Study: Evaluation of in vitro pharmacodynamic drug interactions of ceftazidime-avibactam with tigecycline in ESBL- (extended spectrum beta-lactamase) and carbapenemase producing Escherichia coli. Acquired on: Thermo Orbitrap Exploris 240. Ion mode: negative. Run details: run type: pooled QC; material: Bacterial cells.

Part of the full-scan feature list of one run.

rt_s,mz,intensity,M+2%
49,317.197,3.0e5,-
49,405.214,2.7e5,-
49,708.489,2.3e5,-
49,85.949,1.8e5,-
49,79.944,8.1e5,-
49,295.228,6.9e5,-
49,722.506,6.4e5,-
49,295.137,4.7e5,-
49,735.483,4.6e5,-
49,355.195,3.5e5,-
49,325.148,3.1e5,-
49,303.181,3.0e5,-
49,80.055,2.9e5,-
49,82.834,2.8e5,-
49,375.203,2.6e5,-
50,761.533,2.2e6,-
50,255.197,2.0e6,-
50,705.471,8.7e5,-
50,201.014,7.0e5,-
50,83.058,6.0e5,-
50,761.498,5.7e5,-
50,149.061,5.1e5,-
50,253.181,4.7e5,-
50,97.066,4.5e5,-
50,789.528,4.4e5,-
50,285.244,4.3e5,-
50,247.192,3.8e5,-
50,223.798,3.4e5,-
50,305.197,3.0e5,-
50,317.161,2.9e5,-
50,221.801,2.9e5,-
50,325.239,2.8e5,-
50,313.202,2.1e5,-
50,287.150,2.0e5,-
50,352.213,1.8e5,-
50,225.796,1.7e5,-
50,153.092,1.5e5,-
50,163.077,1.4e5,-
51,155.072,1.7e6,-
51,271.228,1.5e6,-
51,113.061,1.5e6,-
51,665.440,8.0e5,-
51,257.140,6.5e5,-
51,341.180,4.7e5,-
51,707.487,4.6e5,-
51,249.153,3.8e5,-
51,291.164,3.7e5,-
51,223.134,3.6e5,-
51,251.129,3.5e5,-
51,225.113,3.4e5,-
51,285.134,3.4e5,-
51,289.166,3.2e5,-
51,333.156,3.2e5,-
51,321.192,2.9e5,-
51,271.155,2.9e5,-
51,345.192,2.7e5,-
51,663.424,2.7e5,-
51,273.135,2.3e5,-
51,211.098,1.8e5,-
51,259.192,1.3e5,-
51,195.139,1.6e6,-
51,243.197,8.5e5,-
51,241.181,7.9e5,-
51,241.108,7.8e5,-
51,183.139,7.5e5,-
51,305.161,7.1e5,-
51,99.045,6.9e5,-
51,257.212,6.0e5,-
51,363.203,5.8e5,-
51,277.145,5.6e5,-
51,298.025,5.6e5,-
51,321.156,5.5e5,-
51,362.292,4.8e5,-
51,379.198,4.7e5,-
51,229.181,4.5e5,-
51,267.197,4.3e5,-
51,259.155,4.2e5,-
51,95.050,3.6e5,-
51,283.192,3.1e5,-
51,243.124,3.0e5,-
51,421.245,2.7e5,-
51,111.045,2.7e5,-
51,275.150,2.3e5,-
51,195.103,2.3e5,-
51,245.140,2.0e5,-
51,243.160,1.9e5,-
51,263.165,1.9e5,-
51,107.036,1.7e5,-
51,279.091,1.6e5,-
51,251.165,1.5e5,-
52,220.147,2.2e6,-
52,269.140,9.9e5,-
52,227.165,7.9e5,-
52,169.124,6.5e5,-
52,356.172,5.5e5,-
52,307.195,4.4e5,-
52,76.500,4.3e5,-
52,229.145,3.3e5,-
52,255.124,2.8e5,-
52,315.254,2.8e5,-
52,281.176,2.5e5,-
52,257.176,2.4e5,-
52,315.182,2.2e5,-
52,279.160,2.1e5,-
52,87.009,2.0e5,-
52,285.207,1.9e5,-
52,231.160,1.4e5,-
52,125.900,1.2e5,-
52,242.176,2.2e6,-
52,329.153,1.7e6,34
52,143.108,1.6e6,-
52,209.155,1.2e6,-
52,213.150,1.1e6,-
52,155.108,6.4e5,-
52,700.492,6.4e5,-
52,177.092,5.4e5,-
52,241.145,5.2e5,-
52,495.273,3.8e5,-
52,201.113,3.6e5,-
52,263.129,3.4e5,-
52,348.276,3.1e5,-
52,185.118,2.8e5,-
52,215.165,2.5e5,-
52,201.150,2.1e5,-
52,523.303,1.8e5,-
52,215.129,1.7e5,-
52,251.059,1.7e5,-
52,266.074,1.4e5,-
52,261.134,1.3e5,-
52,245.176,1.2e5,-
52,354.204,1.1e5,-
53,464.279,1.9e6,-
53,481.257,1.8e6,-
53,483.273,1.4e6,-
53,249.113,1.4e6,-
53,416.375,5.4e5,-
53,632.429,4.5e5,-
53,275.140,3.3e5,-
53,173.118,2.9e5,-
53,342.240,2.7e5,-
53,277.123,2.7e5,-
53,658.445,2.3e5,-
53,186.114,2.2e5,-
53,313.100,1.7e5,-
53,270.208,1.7e5,-
53,285.146,9.6e4,-
53,217.145,8.1e4,-
54,743.542,1.4e6,-
54,728.523,1.2e6,-
54,691.511,4.1e5,-
54,676.492,3.6e5,-
54,712.492,2.1e5,-
54,79.391,2.0e5,-
54,648.460,1.9e5,-
54,261.124,1.1e5,-
54,61.018,1.9e6,-
54,634.445,8.5e5,-
54,76.500,7.8e5,-
54,674.476,6.4e5,-
54,730.540,5.5e5,-
54,704.487,2.5e5,-
54,79.615,2.2e5,-
54,76.611,2.2e5,-
54,730.503,1.4e5,-
54,732.518,1.3e5,-
54,78.057,1.3e5,-
54,758.533,1.1e5,-
54,79.502,8.6e4,-
55,691.500,2.4e5,-
55,102.056,8.3e4,-
56,201.026,3.3e5,-
56,165.023,2.8e5,-
56,191.020,2.2e5,-
56,776.553,1.6e5,-
56,756.554,1.2e5,-
57,133.014,1.1e5,-
57,295.183,9.5e4,-
57,96.970,8.7e4,-
57,390.181,9.3e4,-
59,141.017,1.0e6,-
59,340.188,5.2e5,-
60,155.002,7.1e5,-
60,135.895,1.4e5,-
60,243.172,1.3e5,-
60,127.001,9.9e4,-
61,61.018,2.1e6,-
61,61.988,1.4e6,-
61,376.165,5.2e5,27
61,403.184,1.4e5,-
61,163.040,1.0e5,-
62,134.895,1.2e6,-
62,136.892,3.7e5,-
62,156.991,2.1e5,-
65,136.863,1.4e5,-
66,61.988,1.2e6,-
67,61.018,2.1e6,-
67,134.895,1.2e6,-
67,158.939,8.2e4,-
68,61.988,1.4e6,-
68,338.198,1.0e5,-
70,106.041,2.0e6,-
71,167.837,1.5e6,-
71,169.834,1.5e6,-
71,171.832,5.1e5,-
71,173.829,1.8e5,-
72,194.856,8.3e4,-
72,204.935,8.6e4,-
73,225.796,8.6e4,-
74,194.906,3.0e5,-
74,160.936,9.9e4,-
75,65.015,2.2e6,-
75,328.169,1.4e5,-
75,97.041,9.0e5,-
75,131.036,5.9e5,-
75,130.944,3.0e5,-
75,239.126,2.0e5,-
75,770.495,1.1e5,-
75,632.430,1.1e5,-
75,135.057,9.3e4,-
75,174.955,8.6e4,-
76,100.934,4.9e5,-
76,253.112,3.6e5,-
76,89.024,2.6e5,-
76,76.500,2.4e5,-
76,379.253,1.7e5,-
76,221.031,1.3e5,-
76,293.180,1.1e5,-
76,79.615,1.1e5,-
76,131.072,9.9e4,-
76,173.958,9.4e4,-
76,363.185,8.5e4,-
77,172.958,1.0e6,-
77,265.148,8.9e5,-
77,90.010,7.3e5,-
77,108.020,4.1e5,-
77,117.021,2.2e5,-
77,213.150,1.6e5,-
77,712.492,1.1e5,-
77,115.051,1.0e5,-
77,119.025,9.4e4,-
77,133.041,9.0e4,-
77,84.021,8.5e4,-
77,312.899,8.2e4,-
77,232.925,1.2e6,-
77,256.961,8.1e5,-
77,292.892,5.6e5,-
77,196.995,4.8e5,-
77,310.902,4.8e5,-
77,154.948,2.7e5,-
77,292.946,2.0e5,-
77,249.150,1.4e5,-
77,664.483,1.4e5,-
77,353.217,1.4e5,-
77,235.122,1.3e5,-
77,234.922,1.3e5,-
77,585.344,1.3e5,-
77,341.196,1.2e5,-
77,166.984,1.2e5,-
77,208.935,1.2e5,-
77,311.902,1.1e5,-
77,258.958,1.0e5,-
77,316.983,1.0e5,-
77,172.143,1.0e5,-
77,286.967,9.5e4,-
77,205.938,8.3e4,-
78,309.175,2.6e5,-
78,334.939,2.0e5,-
78,203.940,1.7e5,-
79,353.201,2.1e5,-
79,257.961,1.4e5,-
79,110.044,9.7e4,-
79,132.040,9.4e4,-
79,147.068,8.1e5,-
79,177.078,3.6e5,-
79,138.067,3.6e5,-
79,134.073,2.3e5,-
79,319.232,1.4e5,-
79,675.479,1.1e5,-
79,131.045,9.4e4,-
79,64.019,8.7e4,-
80,352.214,3.4e5,-
80,351.221,2.4e5,-
80,233.924,2.1e5,-
80,284.969,2.1e5,-
80,280.998,1.3e5,-
80,117.021,1.2e5,-
80,314.928,9.9e4,-
80,166.062,9.8e4,-
81,179.038,5.6e5,-
81,114.934,1.4e5,-
81,298.130,1.0e5,-
81,693.980,9.5e4,-
81,119.017,7.6e5,-
81,219.103,1.0e5,-
82,222.079,9.1e4,-
82,199.953,9.1e4,-
82,306.219,8.9e4,-
83,131.036,1.1e6,-
83,99.020,1.1e6,-
83,94.981,4.4e5,-
83,701.493,4.0e5,-
83,239.096,1.5e5,-
83,84.009,1.3e5,-
83,123.020,1.1e5,-
83,172.071,1.0e5,-
83,125.899,9.8e4,-
83,137.047,9.4e4,-
83,225.111,9.4e4,-
83,100.999,6.6e5,-
83,166.055,3.9e5,-
83,243.100,2.3e5,-
83,115.015,2.1e5,-
83,238.085,1.8e5,-
83,293.127,1.7e5,-
83,249.090,1.5e5,-
83,214.110,1.3e5,-
83,291.111,1.3e5,-
83,203.094,1.3e5,-
83,257.116,1.3e5,-
83,235.074,1.2e5,-
83,253.121,1.2e5,-
83,199.063,1.2e5,-
83,181.052,1.2e5,-
83,270.111,1.2e5,-
83,242.105,1.2e5,-
83,282.111,1.2e5,-
83,173.066,1.0e5,-
83,223.029,1.0e5,-
83,317.127,9.8e4,-
83,290.116,9.8e4,-
83,218.105,9.5e4,-
83,180.078,9.2e4,-
83,307.143,8.9e4,-
84,116.929,2.1e6,-
84,155.108,2.5e5,-
84,315.254,1.4e5,-
84,165.041,1.1e5,-
84,62.022,9.6e4,-
84,225.796,8.2e4,-
84,87.009,1.7e5,-
84,191.058,1.2e5,-
84,177.042,1.0e5,-
85,109.041,2.1e6,-
85,133.052,2.1e6,-
85,130.041,1.6e6,-
85,157.052,1.4e6,-
85,132.057,1.4e6,-
85,118.041,1.3e6,-
85,121.052,1.3e6,-
85,120.057,1.3e6,-
85,291.200,1.2e6,-
85,68.014,1.1e6,-
85,65.999,1.0e6,-
85,122.036,9.8e5,-
85,82.041,9.4e5,-
85,116.026,8.4e5,-
85,104.026,8.1e5,-
85,82.030,7.3e5,-
85,134.036,6.8e5,-
85,148.052,6.0e5,-
85,136.052,5.7e5,-
85,105.046,5.6e5,-
85,95.025,5.2e5,-
85,79.030,4.9e5,-
85,106.056,4.5e5,-
85,123.057,4.4e5,-
85,150.067,4.3e5,-
85,134.060,4.3e5,-
85,110.036,4.2e5,-
85,96.057,4.2e5,-
85,158.047,3.8e5,-
85,143.037,3.5e5,-
85,93.010,3.3e5,-
85,147.031,3.0e5,-
85,89.015,2.7e5,-
85,173.047,2.5e5,-
85,106.027,2.3e5,-
85,165.078,2.2e5,-
85,64.007,2.0e5,-
85,135.020,1.9e5,-
85,138.031,1.7e5,-
85,140.047,1.6e5,-
85,146.047,1.6e5,-
85,97.004,1.4e5,-
85,169.124,1.2e5,-
85,127.051,1.1e5,-
85,186.042,1.0e5,-
85,73.294,8.8e4,-
86,277.184,2.0e6,5
86,90.010,1.3e6,-
86,66.010,1.2e6,-
86,108.020,7.9e5,-
86,69.010,7.5e5,-
86,467.141,4.1e5,-
86,117.021,3.4e5,-
86,98.025,2.6e5,-
86,120.020,2.6e5,-
86,263.129,2.3e5,-
86,293.243,2.2e5,-
86,86.025,1.9e5,-
